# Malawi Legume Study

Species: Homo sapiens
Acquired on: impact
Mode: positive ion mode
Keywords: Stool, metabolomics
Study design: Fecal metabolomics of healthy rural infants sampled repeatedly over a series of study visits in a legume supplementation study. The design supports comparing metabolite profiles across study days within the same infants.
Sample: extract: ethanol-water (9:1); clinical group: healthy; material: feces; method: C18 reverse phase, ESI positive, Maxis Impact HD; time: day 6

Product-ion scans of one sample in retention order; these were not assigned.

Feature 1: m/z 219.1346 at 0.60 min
Top (50-100%): m/z 132.100; 219.137
Mid (5-20%): m/z 90.056; 105.036; 149.100; 156.075; 173.126; 195.053; 201.088; 201.129

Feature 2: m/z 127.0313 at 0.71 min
Top (50-100%): m/z 84.957
High (20-50%): m/z 81.032; 82.065; 84.040; 86.955; 98.974; 102.973; 110.976; 120.979

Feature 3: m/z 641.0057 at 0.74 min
Top (50-100%): m/z 641.002
High (20-50%): m/z 602.018
Mid (5-20%): m/z 246.920; 256.093; 304.959; 337.915; 559.125; 561.991; 578.928; 605.004

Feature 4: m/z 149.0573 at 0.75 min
Top (50-100%): m/z 149.060
High (20-50%): m/z 105.035
Mid (5-20%): m/z 90.063; 102.050; 134.037
Low (0-5%): m/z 97.007; 107.023; 123.029; 132.007; 146.029

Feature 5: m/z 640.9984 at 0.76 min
Top (50-100%): m/z 602.023; 641.001
High (20-50%): m/z 210.018; 268.938; 324.202; 335.196; 417.978; 471.000; 483.286; 582.010

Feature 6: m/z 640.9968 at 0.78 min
Top (50-100%): m/z 641.002
High (20-50%): m/z 582.019; 602.025
Mid (5-20%): m/z 75.043; 161.948; 325.039; 330.027; 535.650; 562.009; 622.055

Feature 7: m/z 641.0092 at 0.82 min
Top (50-100%): m/z 602.023
High (20-50%): m/z 287.874; 310.052; 365.105; 393.975; 532.085; 540.004; 562.419; 575.951; 637.967

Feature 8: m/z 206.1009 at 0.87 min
Top (50-100%): m/z 188.071
High (20-50%): m/z 146.060
Mid (5-20%): m/z 118.063; 144.080; 147.062; 159.092; 189.074
Low (0-5%): m/z 132.083

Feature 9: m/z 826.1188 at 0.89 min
Top (50-100%): m/z 622.025
High (20-50%): m/z 188.072; 205.095
Mid (5-20%): m/z 209.073; 209.130; 412.080; 475.991; 540.001; 623.031; 644.002

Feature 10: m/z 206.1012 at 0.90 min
Top (50-100%): m/z 188.071
High (20-50%): m/z 146.060
Mid (5-20%): m/z 118.064; 132.080; 143.073; 144.081; 159.092; 189.076

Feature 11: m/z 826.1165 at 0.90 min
Top (50-100%): m/z 622.027
High (20-50%): m/z 205.095; 623.033
Mid (5-20%): m/z 146.059; 188.067; 351.962; 413.977; 540.007; 558.020; 644.010

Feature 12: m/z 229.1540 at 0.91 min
Top (50-100%): m/z 86.095; 116.070; 229.158
Mid (5-20%): m/z 117.072; 159.043; 165.049; 181.952; 186.958; 204.966; 207.084
